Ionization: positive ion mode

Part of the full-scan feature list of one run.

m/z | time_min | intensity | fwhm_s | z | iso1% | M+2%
195.921 | 0.43 | 4.1e0 | 4 | - | - | -
151.949 | 0.46 | 9.4e0 | 4 | - | - | -
203.028 | 0.47 | 6.1e0 | 6 | - | - | -
128.018 | 0.47 | 3.0e0 | 4 | - | - | -
186.956 | 0.49 | 5.0e1 | 6 | - | - | -
113.962 | 0.51 | 2.4e1 | 3 | - | - | -
391.289 | 0.51 | 4.1e0 | 3 | - | - | -
147.941 | 0.52 | 5.1e0 | 3 | - | - | -
111.030 | 0.52 | 2.3e1 | 5 | - | - | -
107.947 | 0.52 | 7.5e0 | 6 | - | - | -
102.095 | 0.53 | 7.1e0 | 2 | - | - | -
129.043 | 0.54 | 1.1e1 | 2 | - | - | -
128.947 | 0.56 | 2.0e1 | 4 | - | - | -
101.044 | 0.56 | 1.3e1 | 4 | - | - | -
146.959 | 0.56 | 9.1e0 | 3 | - | - | -
414.744 | 0.58 | 4.1e0 | 4 | - | - | -
238.937 | 0.58 | 3.0e0 | 5 | - | - | -
102.006 | 0.58 | 3.0e0 | 4 | - | - | -
139.968 | 0.59 | 1.9e1 | 5 | - | - | -
310.838 | 0.59 | 5.1e0 | 5 | - | - | -
130.965 | 0.61 | 5.7e1 | 5 | - | - | -
275.894 | 0.61 | 8.0e0 | 7 | - | - | -
130.969 | 0.62 | 7.5e1 | 13 | - | - | -
106.991 | 0.62 | 3.0e0 | 3 | - | - | -
128.952 | 0.63 | 2.5e1 | 5 | - | - | -
153.948 | 0.63 | 7.1e0 | 8 | - | - | -
156.962 | 0.65 | 1.2e1 | 4 | - | - | -
100.026 | 0.69 | 5.0e1 | 3 | - | - | -
845.774 | 0.71 | 1.1e1 | 4 | - | - | -
468.877 | 0.71 | 1.1e1 | 3 | - | - | -
151.949 | 0.74 | 3.3e1 | 4 | - | - | -
932.601 | 0.77 | 7.7e1 | 3 | - | - | -
965.520 | 0.78 | 9.0e1 | 3 | - | - | -
1115.481 | 0.78 | 8.9e1 | 2 | - | - | -
904.571 | 0.78 | 5.9e1 | 3 | - | - | -
207.892 | 0.79 | 8.9e1 | 2 | - | - | -
1005.527 | 0.79 | 8.4e1 | 3 | - | - | -
284.991 | 0.86 | 2.2e1 | 2 | - | - | -
118.086 | 0.87 | 8.5e1 | 3 | - | - | -
605.014 | 0.89 | 8.0e1 | 3 | - | - | -
159.051 | 0.89 | 7.8e1 | 3 | - | - | -
202.954 | 0.89 | 5.4e1 | 4 | - | - | -
133.057 | 0.95 | 2.8e1 | 4 | - | - | -
836.108 | 0.97 | 8.1e1 | 4 | - | - | -
265.018 | 0.98 | 3.9e1 | 5 | - | - | -
838.091 | 1.01 | 2.4e1 | 5 | - | - | -
174.881 | 1.01 | 1.2e1 | 2 | - | - | -
147.073 | 1.02 | 3.3e1 | 4 | - | - | -
111.026 | 1.07 | 1.8e1 | 5 | - | - | -
175.040 | 1.08 | 1.4e1 | 4 | - | - | -
322.948 | 1.09 | 2.5e1 | 6 | - | - | -
147.093 | 1.09 | 1.7e1 | 5 | - | - | -
128.958 | 1.11 | 1.0e1 | 5 | - | - | -
277.952 | 1.12 | 5.0e1 | 6 | - | - | -
101.046 | 1.12 | 1.2e1 | 4 | - | - | -
101.022 | 1.14 | 1.0e1 | 5 | - | - | -
184.977 | 1.15 | 8.1e0 | 4 | - | - | -
368.951 | 1.17 | 6.1e0 | 5 | - | - | -
144.989 | 1.18 | 5.1e0 | 3 | - | - | -
410.998 | 1.19 | 1.5e1 | 5 | - | - | -
158.956 | 1.20 | 3.0e1 | 3 | - | - | -
277.022 | 1.20 | 2.2e1 | 5 | - | - | -
139.028 | 1.20 | 1.8e1 | 3 | - | - | -
134.054 | 1.20 | 1.7e1 | 4 | - | - | -
127.037 | 1.21 | 1.6e1 | 4 | - | - | -
113.973 | 1.22 | 1.7e1 | 4 | - | - | -
101.043 | 1.22 | 1.5e1 | 5 | - | - | -
193.919 | 1.23 | 8.1e0 | 4 | - | - | -
202.951 | 1.23 | 2.3e1 | 4 | - | - | -
111.034 | 1.23 | 2.3e1 | 5 | - | - | -
210.929 | 1.23 | 7.1e0 | 5 | - | - | -
147.067 | 1.26 | 1.7e1 | 4 | - | - | -
236.955 | 1.28 | 6.1e0 | 5 | - | - | -
142.983 | 1.29 | 7.1e0 | 6 | - | - | -
142.960 | 1.29 | 8.1e0 | 3 | - | - | -
367.126 | 1.29 | 5.1e0 | 4 | - | - | -
382.065 | 1.31 | 1.4e1 | 3 | - | - | -
145.934 | 1.31 | 1.2e1 | 4 | - | - | -
102.091 | 1.31 | 8.0e0 | 5 | - | - | -
112.045 | 1.32 | 1.0e1 | 3 | - | - | -
285.870 | 1.32 | 3.0e0 | 5 | - | - | -
130.962 | 1.33 | 2.3e1 | 5 | - | - | -
151.946 | 1.34 | 7.1e0 | 5 | - | - | -
170.008 | 1.35 | 7.1e0 | 3 | - | - | -
128.956 | 1.36 | 2.3e1 | 5 | - | - | -
169.012 | 1.37 | 4.8e1 | 5 | - | - | -
233.931 | 1.37 | 6.1e0 | 3 | - | - | -
222.061 | 1.38 | 1.7e1 | 6 | - | - | -
243.990 | 1.39 | 1.0e1 | 6 | - | - | -
182.987 | 1.39 | 9.4e0 | 4 | - | - | -
127.038 | 1.40 | 1.2e1 | 5 | - | - | -
158.963 | 1.40 | 7.1e1 | 12 | - | - | -
175.048 | 1.41 | 5.1e0 | 6 | - | - | -
133.034 | 1.42 | 3.9e1 | 5 | - | - | -
104.056 | 1.42 | 1.7e1 | 4 | - | - | -
157.044 | 1.42 | 7.8e0 | 6 | - | - | -
145.971 | 1.42 | 6.1e0 | 4 | - | - | -
111.026 | 1.43 | 1.8e1 | 7 | - | - | -
152.051 | 1.44 | 7.1e0 | 5 | - | - | -
209.035 | 1.44 | 5.1e0 | 6 | - | - | -
113.964 | 1.45 | 1.7e1 | 3 | - | - | -
251.067 | 1.46 | 5.5e1 | 5 | - | - | -
229.018 | 1.49 | 9.8e0 | 3 | - | - | -
222.065 | 1.50 | 7.4e1 | 4 | - | - | -
125.019 | 1.50 | 4.2e1 | 5 | - | - | -
322.610 | 1.50 | 8.4e0 | 4 | - | - | -
157.016 | 1.51 | 6.2e1 | 4 | - | - | -
102.089 | 1.51 | 6.1e0 | 6 | - | - | -
643.155 | 1.51 | 9.2e0 | 3 | - | - | -
544.044 | 1.53 | 1.0e1 | 3 | - | - | -
119.059 | 1.56 | 7.1e0 | 7 | - | - | -
114.969 | 1.57 | 1.4e1 | 6 | - | - | -
111.027 | 1.58 | 2.0e1 | 6 | - | - | -
165.048 | 1.58 | 6.1e0 | 2 | - | - | -
130.047 | 1.59 | 3.7e1 | 4 | - | - | -
280.919 | 1.59 | 6.1e0 | 5 | - | - | -
139.959 | 1.59 | 4.1e0 | 5 | - | - | -
210.924 | 1.60 | 9.0e0 | 4 | - | - | -
117.927 | 1.60 | 7.1e0 | 4 | - | - | -
230.976 | 1.64 | 8.8e0 | 3 | - | - | -
135.941 | 1.66 | 8.1e0 | 4 | - | - | -
128.032 | 1.67 | 4.5e0 | 3 | - | - | -
114.971 | 1.68 | 1.7e1 | 6 | - | - | -
142.971 | 1.68 | 1.1e1 | 5 | - | - | -
130.011 | 1.69 | 1.2e1 | 6 | - | - | -
141.959 | 1.70 | 8.9e1 | 3 | - | - | -
166.060 | 1.71 | 3.3e1 | 4 | - | - | -
148.069 | 1.71 | 8.4e0 | 2 | - | - | -
113.965 | 1.73 | 1.4e1 | 3 | - | - | -
156.969 | 1.73 | 1.1e1 | 2 | - | - | -
118.939 | 1.74 | 6.1e0 | 4 | - | - | -
229.161 | 1.75 | 8.1e0 | 2 | - | - | -
107.948 | 1.75 | 4.1e0 | 4 | - | - | -
111.027 | 1.76 | 2.2e1 | 5 | - | - | -
101.038 | 1.76 | 1.0e1 | 3 | - | - | -
130.055 | 1.78 | 1.4e1 | 4 | - | - | -
117.930 | 1.78 | 8.1e0 | 7 | - | - | -
130.012 | 1.80 | 6.5e0 | 4 | - | - | -
396.051 | 1.81 | 6.1e0 | 6 | - | - | -
143.959 | 1.82 | 2.3e1 | 3 | - | - | -
114.057 | 1.82 | 7.1e0 | 3 | - | - | -
338.083 | 1.83 | 1.7e1 | 3 | - | - | -
128.953 | 1.84 | 2.4e1 | 7 | - | - | -
293.008 | 1.84 | 8.1e0 | 3 | - | - | -
113.030 | 1.85 | 1.3e1 | 5 | - | - | -
129.029 | 1.85 | 1.3e1 | 7 | - | - | -
182.966 | 1.86 | 1.1e1 | 3 | - | - | -
113.964 | 1.88 | 2.8e1 | 8 | - | - | -
297.082 | 1.89 | 5.1e0 | 6 | - | - | -
124.999 | 1.89 | 8.1e0 | 4 | - | - | -
322.081 | 1.93 | 1.1e1 | 4 | - | - | -
365.085 | 1.93 | 6.8e0 | 5 | - | - | -
117.935 | 1.94 | 5.1e0 | 5 | - | - | -
141.965 | 1.95 | 8.0e1 | 6 | - | - | -
145.918 | 1.95 | 5.1e0 | 3 | - | - | -
130.008 | 1.96 | 9.1e0 | 5 | - | - | -
154.986 | 1.97 | 5.9e0 | 5 | - | - | -
129.048 | 1.99 | 1.0e1 | 4 | - | - | -
160.975 | 2.00 | 3.0e0 | 5 | - | - | -
141.960 | 2.00 | 8.0e1 | 9 | - | - | -
241.181 | 2.01 | 1.2e1 | 5 | - | - | -
307.047 | 2.02 | 9.6e0 | 4 | - | - | -
111.025 | 2.03 | 3.4e1 | 9 | - | - | -
112.015 | 2.04 | 9.1e0 | 4 | - | - | -
142.974 | 2.05 | 7.1e0 | 3 | - | - | -
122.028 | 2.08 | 5.1e0 | 3 | - | - | -
186.951 | 2.09 | 3.0e1 | 5 | - | - | -
157.035 | 2.09 | 1.1e1 | 7 | - | - | -
147.044 | 2.09 | 6.1e0 | 4 | - | - | -
171.021 | 2.15 | 7.1e0 | 4 | - | - | -
137.064 | 2.15 | 4.1e0 | 5 | - | - | -
111.031 | 2.16 | 2.9e1 | 4 | - | - | -
365.103 | 2.16 | 9.1e0 | 5 | - | - | -
143.955 | 2.16 | 1.1e1 | 5 | - | - | -
186.949 | 2.18 | 3.4e1 | 5 | - | - | -
145.949 | 2.20 | 1.2e1 | 4 | - | - | -
130.969 | 2.21 | 6.7e1 | 11 | - | - | -
111.025 | 2.22 | 3.9e1 | 4 | - | - | -
100.509 | 2.22 | 9.1e0 | 3 | - | - | -
140.951 | 2.22 | 5.1e0 | 5 | - | - | -
173.074 | 2.23 | 4.8e1 | 4 | - | - | -
137.059 | 2.27 | 6.9e0 | 4 | - | - | -
201.001 | 2.27 | 5.1e0 | 6 | - | - | -
142.964 | 2.30 | 1.0e1 | 5 | - | - | -
102.092 | 2.30 | 7.1e0 | 9 | - | - | -
490.140 | 2.31 | 6.1e0 | 4 | - | - | -
113.966 | 2.32 | 3.3e1 | 19 | - | - | -
140.992 | 2.33 | 7.1e0 | 3 | - | - | -
202.950 | 2.33 | 1.8e1 | 6 | - | - | -
154.984 | 2.33 | 9.1e0 | 4 | - | - | -
112.957 | 2.34 | 6.3e0 | 7 | - | - | -
325.072 | 2.37 | 1.5e1 | 3 | - | - | -
112.022 | 2.37 | 1.2e1 | 4 | - | - | -
149.952 | 2.37 | 1.0e1 | 3 | - | - | -
151.951 | 2.37 | 4.1e0 | 3 | - | - | -
141.959 | 2.38 | 6.6e1 | 17 | - | - | -
117.929 | 2.38 | 6.1e0 | 5 | - | - | -
234.965 | 2.38 | 7.1e0 | 3 | - | - | -
142.969 | 2.40 | 9.7e0 | 5 | - | - | -
101.050 | 2.41 | 1.6e1 | 8 | - | - | -
